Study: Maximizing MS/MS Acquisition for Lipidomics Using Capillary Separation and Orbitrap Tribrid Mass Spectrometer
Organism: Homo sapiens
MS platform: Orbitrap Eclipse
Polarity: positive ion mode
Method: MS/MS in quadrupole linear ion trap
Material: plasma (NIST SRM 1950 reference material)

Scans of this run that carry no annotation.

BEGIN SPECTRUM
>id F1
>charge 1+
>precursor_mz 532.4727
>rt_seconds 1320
532.473; 100
367.412; 85
385.341; 29
119.103; 22
431.490; 21
80.906; 13
514.390; 13
207.035; 12
403.324; 9
476.301; 9
381.110; 9
74.048; 9
459.253; 9
167.166; 8
177.052; 8
255.194; 8
233.037; 8
369.295; 8
364.137; 8
431.152; 8
111.008; 8
159.028; 8
121.040; 7
213.156; 7
367.017; 7
104.092; 6
59.896; 6
295.821; 6
185.135; 6
105.068; 6
109.060; 6
475.149; 6
187.090; 5
458.473; 5
89.092; 5
85.067; 5
END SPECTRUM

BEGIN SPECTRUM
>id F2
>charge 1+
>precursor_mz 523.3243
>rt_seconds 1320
184.033; 100
104.098; 63
463.351; 51
505.405; 37
185.082; 29
104.970; 23
365.119; 8
403.272; 7
487.369; 5
506.151; 5
469.472; 5
449.317; 5
123.139; 5
61.905; 4
181.047; 4
86.050; 4
133.154; 3
381.345; 3
109.140; 3
482.273; 3
358.003; 3
340.274; 2
467.285; 2
207.154; 2
339.286; 2
71.036; 2
94.970; 2
83.036; 2
222.928; 2
363.364; 2
315.006; 2
514.325; 2
497.543; 2
314.300; 2
81.067; 2
159.171; 2
END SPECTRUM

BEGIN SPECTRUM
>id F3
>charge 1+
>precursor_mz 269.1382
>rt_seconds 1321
99.067; 100
56.918; 50
100.086; 47
54.924; 36
158.171; 24
70.966; 21
55.893; 12
227.945; 7
96.972; 6
82.992; 6
186.106; 6
81.046; 5
196.152; 5
109.968; 5
200.043; 5
119.014; 5
110.926; 5
132.156; 5
113.925; 5
182.046; 4
69.903; 4
84.040; 4
42.918; 4
171.149; 3
178.090; 3
69.008; 3
66.956; 3
210.150; 3
111.987; 3
100.991; 3
102.962; 3
213.177; 3
164.863; 3
160.033; 2
161.207; 2
217.870; 2
END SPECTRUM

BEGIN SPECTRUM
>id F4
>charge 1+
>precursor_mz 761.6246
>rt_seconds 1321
184.118; 100
606.563; 76
605.612; 24
185.096; 24
604.522; 22
341.112; 9
340.256; 9
266.257; 6
86.109; 6
342.201; 5
339.161; 5
603.584; 5
383.286; 5
240.239; 4
384.321; 4
605.075; 4
95.118; 3
239.200; 3
111.034; 3
265.138; 2
109.097; 2
183.777; 2
499.334; 2
186.068; 2
607.183; 2
END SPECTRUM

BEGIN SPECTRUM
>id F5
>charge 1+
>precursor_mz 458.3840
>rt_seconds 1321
127.089; 100
308.165; 41
180.955; 30
203.030; 27
109.090; 22
402.208; 20
153.038; 19
315.092; 16
199.173; 13
139.076; 8
133.039; 8
165.111; 8
198.819; 7
123.062; 7
217.041; 7
70.970; 6
56.950; 5
89.054; 5
83.100; 5
189.118; 5
401.230; 5
74.074; 5
121.045; 4
145.050; 4
423.223; 4
265.116; 4
143.127; 4
291.321; 3
316.179; 3
87.949; 3
244.969; 3
194.041; 3
325.393; 3
441.277; 3
441.703; 3
81.010; 3
END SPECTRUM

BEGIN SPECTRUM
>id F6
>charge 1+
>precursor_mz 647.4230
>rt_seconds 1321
591.406; 100
535.350; 76
184.053; 32
479.293; 13
550.328; 3
423.144; 2
END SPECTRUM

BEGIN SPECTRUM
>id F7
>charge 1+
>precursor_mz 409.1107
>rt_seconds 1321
228.976; 100
353.161; 88
271.020; 72
56.974; 36
297.227; 29
391.275; 29
71.034; 27
109.000; 24
241.150; 24
94.982; 23
85.081; 22
81.061; 19
123.092; 19
83.111; 18
121.002; 18
69.084; 16
394.175; 16
245.116; 14
335.289; 13
185.046; 13
373.366; 12
179.032; 12
391.723; 11
349.367; 10
139.070; 10
348.988; 10
163.040; 10
149.125; 9
253.187; 9
100.957; 9
133.070; 9
339.098; 9
367.255; 8
125.125; 8
258.982; 8
127.087; 8
END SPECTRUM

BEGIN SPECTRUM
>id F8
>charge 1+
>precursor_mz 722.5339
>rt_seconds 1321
381.319; 100
184.070; 95
603.610; 24
265.253; 24
185.089; 15
95.086; 9
247.288; 7
83.043; 6
97.087; 6
81.055; 5
109.104; 5
111.137; 4
86.102; 4
69.008; 3
123.149; 3
135.110; 3
339.354; 3
117.078; 3
149.123; 2
END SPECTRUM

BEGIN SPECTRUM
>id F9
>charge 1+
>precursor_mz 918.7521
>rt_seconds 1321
470.421; 100
471.374; 91
469.407; 57
472.430; 42
184.113; 13
469.024; 11
471.811; 10
705.152; 9
619.415; 9
470.945; 7
165.019; 7
416.053; 6
631.044; 6
289.192; 5
284.023; 5
527.109; 5
743.379; 5
602.947; 5
729.042; 5
438.265; 4
145.042; 4
802.565; 4
137.936; 4
550.932; 4
351.192; 4
741.832; 4
606.471; 4
866.399; 4
619.736; 4
279.928; 4
655.457; 4
712.648; 4
581.728; 4
361.387; 4
782.613; 4
159.028; 4
END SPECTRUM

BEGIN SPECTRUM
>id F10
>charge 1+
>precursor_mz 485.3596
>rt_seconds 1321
429.309; 100
373.221; 26
317.171; 3
102.136; 3
184.103; 3
123.086; 2
284.181; 2
202.041; 2
284.809; 2
END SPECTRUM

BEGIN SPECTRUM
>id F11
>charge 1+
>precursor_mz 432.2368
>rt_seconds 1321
167.055; 100
119.049; 94
168.021; 41
135.087; 40
165.007; 22
166.118; 22
56.973; 19
207.086; 17
151.087; 16
70.989; 14
193.038; 13
414.389; 13
208.106; 13
85.095; 12
179.091; 9
221.130; 9
194.096; 8
69.019; 8
404.424; 8
83.084; 8
111.108; 8
203.141; 7
222.104; 7
376.259; 7
95.070; 7
192.127; 7
181.052; 6
178.061; 6
177.099; 6
152.014; 6
189.126; 6
235.152; 6
164.101; 6
204.139; 5
81.002; 5
217.189; 5
END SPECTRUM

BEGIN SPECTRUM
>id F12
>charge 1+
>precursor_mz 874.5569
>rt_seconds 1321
576.309; 100
464.323; 88
104.123; 44
184.081; 38
405.315; 9
482.260; 6
299.350; 3
277.950; 2
END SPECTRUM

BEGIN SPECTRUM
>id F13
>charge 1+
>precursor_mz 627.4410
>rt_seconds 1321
571.392; 100
461.352; 64
431.245; 41
487.337; 26
527.405; 17
515.311; 12
449.352; 11
543.440; 9
525.338; 6
471.293; 6
239.030; 4
375.141; 3
297.186; 3
609.438; 3
226.103; 3
225.027; 3
123.088; 3
301.064; 3
240.965; 2
297.921; 2
487.024; 2
149.022; 2
240.179; 2
167.034; 2
221.061; 2
415.264; 2
226.894; 2
END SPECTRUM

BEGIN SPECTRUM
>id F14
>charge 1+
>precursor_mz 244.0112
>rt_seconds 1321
83.080; 100
54.977; 80
159.903; 25
216.072; 12
111.935; 9
188.013; 8
226.140; 8
132.036; 6
169.998; 5
57.000; 5
130.083; 4
113.880; 4
84.961; 4
157.897; 4
180.156; 4
103.008; 3
161.888; 3
109.117; 3
163.168; 3
95.039; 3
58.034; 3
120.904; 3
186.092; 3
234.063; 3
141.168; 3
177.885; 2
141.922; 2
85.980; 2
184.123; 2
END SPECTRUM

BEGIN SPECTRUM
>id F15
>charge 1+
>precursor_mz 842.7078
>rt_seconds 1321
184.116; 100
262.257; 32
102.111; 22
659.368; 13
502.420; 5
250.242; 4
185.018; 4
86.094; 4
518.392; 3
237.949; 3
500.509; 3
815.512; 3
578.512; 3
70.937; 2
527.297; 2
163.063; 2
661.505; 2
256.188; 2
783.447; 2
END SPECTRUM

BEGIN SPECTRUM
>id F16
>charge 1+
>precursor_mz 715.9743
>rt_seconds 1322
384.727; 100
426.799; 90
468.852; 88
578.970; 86
510.824; 61
356.776; 46
514.693; 44
605.998; 42
511.192; 39
542.925; 39
441.818; 34
483.834; 30
399.722; 28
425.747; 18
592.068; 18
563.910; 16
515.777; 16
472.879; 14
496.033; 14
521.866; 13
564.971; 12
398.730; 11
455.930; 10
515.215; 10
484.222; 10
371.710; 10
401.013; 9
549.773; 9
467.866; 9
484.808; 9
536.857; 9
564.605; 8
494.770; 7
482.667; 7
479.702; 7
183.838; 6
END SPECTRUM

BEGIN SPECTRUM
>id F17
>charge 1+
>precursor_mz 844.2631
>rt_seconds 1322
184.064; 100
661.461; 23
785.406; 12
788.391; 9
297.113; 9
743.290; 7
310.350; 7
263.971; 7
269.025; 6
134.126; 6
331.021; 6
531.724; 6
776.687; 6
483.190; 6
744.257; 6
590.280; 6
619.260; 6
519.929; 6
352.006; 6
743.835; 6
571.926; 6
720.154; 5
725.065; 5
654.236; 5
146.873; 5
181.093; 5
263.291; 5
280.841; 5
566.713; 5
185.973; 4
657.274; 4
74.057; 4
589.907; 4
658.288; 4
453.097; 4
261.806; 4
END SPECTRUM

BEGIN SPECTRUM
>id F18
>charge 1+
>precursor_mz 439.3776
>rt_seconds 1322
379.258; 100
383.257; 70
56.898; 51
108.991; 47
95.007; 44
127.087; 26
83.029; 25
183.022; 23
96.993; 22
327.231; 18
403.158; 17
326.924; 17
80.975; 17
85.056; 16
69.057; 15
421.259; 14
341.396; 14
121.125; 13
239.189; 13
345.110; 12
215.155; 12
112.037; 11
151.062; 11
379.787; 10
173.023; 10
140.902; 9
67.056; 9
132.980; 8
224.975; 8
165.115; 8
93.109; 8
275.244; 7
168.966; 7
139.158; 7
265.230; 7
146.952; 6
END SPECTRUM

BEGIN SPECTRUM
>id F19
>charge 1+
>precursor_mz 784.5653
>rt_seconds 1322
184.121; 100
185.109; 19
186.095; 12
86.051; 5
186.994; 3
END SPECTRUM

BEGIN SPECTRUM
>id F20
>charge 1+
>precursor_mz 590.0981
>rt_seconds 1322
86.057; 100
130.069; 74
490.066; 60
74.036; 25
69.071; 23
357.668; 23
442.073; 15
89.090; 13
441.744; 11
382.103; 10
67.969; 10
84.024; 9
546.260; 9
449.059; 9
87.009; 8
534.174; 8
184.079; 8
399.923; 8
61.973; 7
133.122; 7
357.147; 7
355.772; 7
356.791; 7
533.861; 6
548.061; 6
531.135; 6
573.264; 6
456.834; 5
519.537; 5
526.200; 5
247.287; 5
440.747; 5
356.432; 5
522.084; 5
572.391; 4
457.454; 4
END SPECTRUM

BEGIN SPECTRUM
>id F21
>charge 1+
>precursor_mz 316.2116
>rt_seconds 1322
216.113; 100
204.040; 33
102.113; 29
203.129; 25
176.014; 25
140.049; 23
80.999; 21
121.150; 20
139.015; 19
260.090; 13
123.124; 13
159.026; 13
186.141; 13
185.170; 11
71.046; 11
56.959; 10
148.966; 8
122.090; 8
227.179; 8
69.049; 7
93.039; 7
110.967; 7
96.970; 7
115.043; 6
54.919; 6
202.228; 6
288.232; 6
150.000; 6
119.080; 6
94.973; 5
225.201; 5
92.038; 5
99.110; 5
109.075; 5
83.046; 5
281.134; 5
END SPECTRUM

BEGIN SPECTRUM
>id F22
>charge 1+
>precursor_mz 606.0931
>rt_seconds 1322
129.106; 100
239.057; 98
128.027; 97
551.282; 90
85.056; 77
225.022; 72
495.255; 65
149.113; 48
221.092; 32
184.063; 30
85.988; 29
299.134; 29
295.021; 22
466.469; 21
358.896; 19
166.880; 17
202.096; 15
463.248; 15
466.155; 15
522.904; 14
564.983; 12
84.011; 12
589.724; 11
369.156; 10
565.303; 9
73.065; 9
227.011; 9
579.221; 9
90.984; 8
426.083; 8
589.291; 8
384.741; 8
572.459; 8
83.061; 7
344.882; 7
231.211; 7
END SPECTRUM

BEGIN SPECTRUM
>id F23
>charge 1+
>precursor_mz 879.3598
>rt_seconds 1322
73.923; 100
696.352; 84
184.008; 37
695.724; 33
615.180; 32
570.332; 19
820.424; 19
820.755; 17
368.328; 17
410.503; 15
696.729; 14
408.372; 14
504.397; 13
477.444; 13
453.347; 13
417.127; 13
553.290; 13
729.295; 12
602.439; 12
652.893; 12
655.581; 12
735.500; 11
794.687; 11
509.275; 10
603.151; 10
476.947; 10
516.060; 10
373.850; 10
436.942; 10
520.679; 10
442.080; 9
638.385; 9
819.577; 9
467.177; 9
520.296; 9
205.889; 9
END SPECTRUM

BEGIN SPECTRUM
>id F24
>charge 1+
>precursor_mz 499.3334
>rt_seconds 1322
443.310; 100
499.328; 47
387.220; 17
169.193; 3
169.955; 3
331.078; 3
481.360; 2
END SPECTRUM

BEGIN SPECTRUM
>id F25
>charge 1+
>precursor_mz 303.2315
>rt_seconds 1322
165.069; 100
177.057; 40
191.028; 36
205.122; 32
163.016; 29
99.072; 26
148.941; 25
109.109; 24
95.049; 23
135.180; 20
121.092; 17
100.092; 16
81.040; 15
57.004; 15
256.984; 12
173.069; 11
233.151; 11
219.044; 11
175.135; 10
285.054; 9
201.180; 9
123.079; 9
107.103; 9
71.058; 8
229.117; 7
54.934; 7
142.016; 7
68.962; 7
85.015; 6
275.042; 6
67.068; 6
147.026; 5
187.156; 5
145.090; 5
119.001; 5
247.020; 5
END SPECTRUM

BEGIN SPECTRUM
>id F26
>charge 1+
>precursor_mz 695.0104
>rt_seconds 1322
554.051; 100
512.007; 46
469.869; 44
526.879; 42
385.708; 29
585.929; 20
636.035; 19
485.103; 17
553.136; 12
400.701; 12
554.854; 12
443.775; 11
428.403; 11
427.796; 11
442.744; 9
384.970; 9
442.004; 8
512.497; 8
576.598; 7
486.849; 7
661.406; 7
458.145; 7
589.838; 7
469.032; 6
553.676; 6
540.901; 6
498.891; 5
386.447; 5
584.411; 5
587.849; 5
635.666; 5
443.088; 5
443.466; 5
426.786; 5
510.660; 5
567.680; 5
END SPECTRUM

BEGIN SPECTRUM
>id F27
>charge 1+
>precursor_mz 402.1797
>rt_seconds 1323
99.033; 100
225.988; 53
296.139; 47
240.104; 44
100.035; 44
224.949; 38
347.171; 38
239.141; 27
291.118; 24
222.077; 23
299.996; 21
295.125; 19
171.091; 19
221.045; 17
314.115; 15
167.021; 15
149.009; 13
129.025; 11
149.928; 10
227.018; 9
385.346; 9
57.043; 8
227.962; 8
91.037; 7
299.296; 7
237.136; 7
54.951; 7
81.098; 6
163.044; 6
109.088; 6
82.981; 6
73.044; 6
137.100; 6
156.908; 6
229.092; 5
151.079; 5
END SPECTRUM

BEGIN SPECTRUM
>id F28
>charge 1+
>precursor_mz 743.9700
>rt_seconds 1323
538.982; 100
620.819; 73
496.848; 48
511.804; 44
412.683; 39
454.940; 34
427.775; 23
469.807; 19
525.879; 16
184.004; 14
510.801; 11
240.247; 10
384.932; 9
512.271; 9
490.218; 9
533.964; 9
701.901; 9
578.963; 8
561.955; 7
355.133; 6
483.999; 6
441.681; 6
284.841; 6
620.257; 6
426.716; 5
356.979; 5
429.153; 5
358.974; 5
578.599; 4
454.360; 4
489.690; 4
483.655; 4
536.834; 4
414.679; 4
619.737; 4
624.616; 4
END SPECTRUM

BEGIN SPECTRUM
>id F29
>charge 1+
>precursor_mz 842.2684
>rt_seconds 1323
183.997; 100
262.228; 86
659.410; 15
659.798; 13
572.142; 11
502.393; 10
518.484; 9
683.946; 9
656.019; 9
124.965; 7
427.344; 7
613.079; 7
693.864; 6
515.028; 6
804.398; 6
459.290; 6
640.166; 6
83.095; 6
583.886; 6
469.371; 6
518.953; 6
500.689; 6
722.473; 5
684.256; 5
685.739; 5
671.869; 5
81.010; 5
314.335; 5
783.636; 5
674.504; 5
573.174; 5
796.214; 5
485.156; 4
164.860; 4
516.201; 4
673.536; 4
END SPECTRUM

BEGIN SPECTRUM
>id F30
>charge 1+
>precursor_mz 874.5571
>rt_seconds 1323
693.556; 100
817.530; 14
146.937; 12
86.092; 10
578.317; 8
184.100; 7
577.361; 7
465.417; 7
671.581; 4
262.279; 4
466.357; 4
489.246; 3
599.608; 3
576.271; 2
464.150; 2
END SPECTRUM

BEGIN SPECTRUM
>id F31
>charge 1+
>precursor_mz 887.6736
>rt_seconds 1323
441.347; 100
619.598; 27
802.709; 19
469.379; 17
743.473; 16
597.475; 10
183.939; 8
147.022; 7
314.335; 4
86.049; 4
341.165; 2
313.932; 2
468.991; 2
470.221; 2
525.456; 2
END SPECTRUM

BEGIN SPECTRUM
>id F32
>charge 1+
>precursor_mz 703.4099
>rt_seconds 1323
184.124; 100
671.415; 94
645.409; 18
685.450; 16
483.283; 11
643.568; 8
359.937; 4
670.315; 4
356.198; 4
631.511; 4
655.552; 3
86.046; 3
497.248; 3
629.401; 3
469.375; 3
299.149; 3
185.169; 3
313.256; 3
293.103; 2
125.046; 2
481.473; 2
226.826; 2
133.137; 2
672.228; 2
495.306; 2
669.993; 2
END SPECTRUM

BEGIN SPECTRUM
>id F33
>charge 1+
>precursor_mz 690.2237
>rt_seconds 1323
230.212; 100
184.134; 26
244.226; 10
86.046; 5
95.044; 3
481.922; 3
629.961; 3
71.041; 3
464.850; 3
184.928; 3
357.038; 2
END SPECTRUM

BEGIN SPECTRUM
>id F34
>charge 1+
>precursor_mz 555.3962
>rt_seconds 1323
499.382; 100
443.271; 26
387.196; 2
123.078; 2
356.069; 2
537.481; 2
498.978; 2
264.239; 2
253.195; 2
519.545; 2
END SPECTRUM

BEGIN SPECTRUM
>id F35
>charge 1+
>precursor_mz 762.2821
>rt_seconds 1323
184.085; 100
533.951; 11
299.086; 8
489.936; 7
360.792; 6
86.101; 6
125.005; 6
490.367; 6
283.055; 6
240.256; 6
184.910; 5
302.075; 5
97.009; 4
501.035; 4
744.378; 4
148.998; 4
358.983; 4
304.109; 4
416.862; 4
91.092; 3
666.649; 3
431.136; 3
347.048; 3
238.100; 3
223.070; 3
81.074; 3
82.962; 3
68.965; 3
103.958; 3
360.249; 3
166.143; 3
182.010; 3
356.795; 3
111.052; 3
621.114; 3
341.364; 2
END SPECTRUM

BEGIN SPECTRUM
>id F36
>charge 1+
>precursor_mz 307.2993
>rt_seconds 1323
149.041; 100
120.992; 49
251.077; 38
111.081; 36
56.893; 29
81.035; 28
162.994; 25
71.040; 23
213.027; 22
83.116; 22
68.995; 21
135.134; 18
98.992; 17
123.093; 14
93.114; 14
97.050; 13
85.117; 12
107.135; 12
289.320; 10
151.054; 9
233.187; 9
54.961; 8
153.155; 8
271.269; 8
125.159; 8
167.208; 8
202.918; 7
165.075; 7
218.933; 7
265.254; 7
279.159; 6
201.074; 6
235.184; 6
179.179; 6
137.070; 5
131.001; 5
END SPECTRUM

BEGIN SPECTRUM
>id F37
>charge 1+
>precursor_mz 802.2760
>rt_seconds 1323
619.503; 100
183.994; 68
743.473; 34
146.986; 33
597.498; 19
185.084; 9
222.103; 3
81.028; 3
465.239; 3
95.092; 3
620.255; 2
71.091; 2
END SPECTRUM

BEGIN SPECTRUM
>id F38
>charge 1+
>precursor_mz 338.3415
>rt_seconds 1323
284.149; 100
283.266; 93
56.940; 61
100.067; 61
83.024; 47
102.126; 37
98.063; 36
276.858; 35
213.110; 34
54.952; 33
111.039; 33
209.086; 30
68.997; 29
97.121; 29
81.103; 28
210.158; 27
305.311; 26
109.075; 25
165.007; 24
71.054; 23
85.038; 23
87.954; 23
95.105; 21
83.982; 20
121.067; 20
134.973; 19
227.097; 19
70.012; 18
182.035; 17
112.120; 17
66.943; 16
71.990; 15
139.138; 15
125.915; 15
249.127; 14
155.121; 13
END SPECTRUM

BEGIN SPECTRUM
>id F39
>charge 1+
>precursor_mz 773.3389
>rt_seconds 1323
184.111; 100
314.278; 46
490.094; 33
490.983; 25
239.047; 21
221.089; 13
185.022; 13
269.283; 12
295.103; 11
83.079; 9
225.074; 8
535.124; 8
317.302; 8
315.252; 8
299.105; 7
68.947; 6
534.086; 6
97.081; 6
369.148; 6
221.978; 5
225.937; 5
756.387; 5
86.100; 5
296.240; 5
355.124; 4
111.131; 4
240.133; 4
69.921; 4
294.300; 4
126.062; 4
268.206; 4
85.045; 4
603.204; 3
125.051; 3
480.950; 3
534.512; 3
END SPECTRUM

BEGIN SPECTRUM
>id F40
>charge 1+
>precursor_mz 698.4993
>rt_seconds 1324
264.271; 100
518.469; 34
119.102; 14
252.223; 12
536.567; 10
520.539; 9
506.599; 7
282.279; 7
272.274; 5
413.367; 5
267.288; 5
239.058; 4
225.030; 4
221.101; 3
299.047; 3
135.117; 3
295.147; 3
369.122; 3
111.139; 2
95.054; 2
254.313; 2
END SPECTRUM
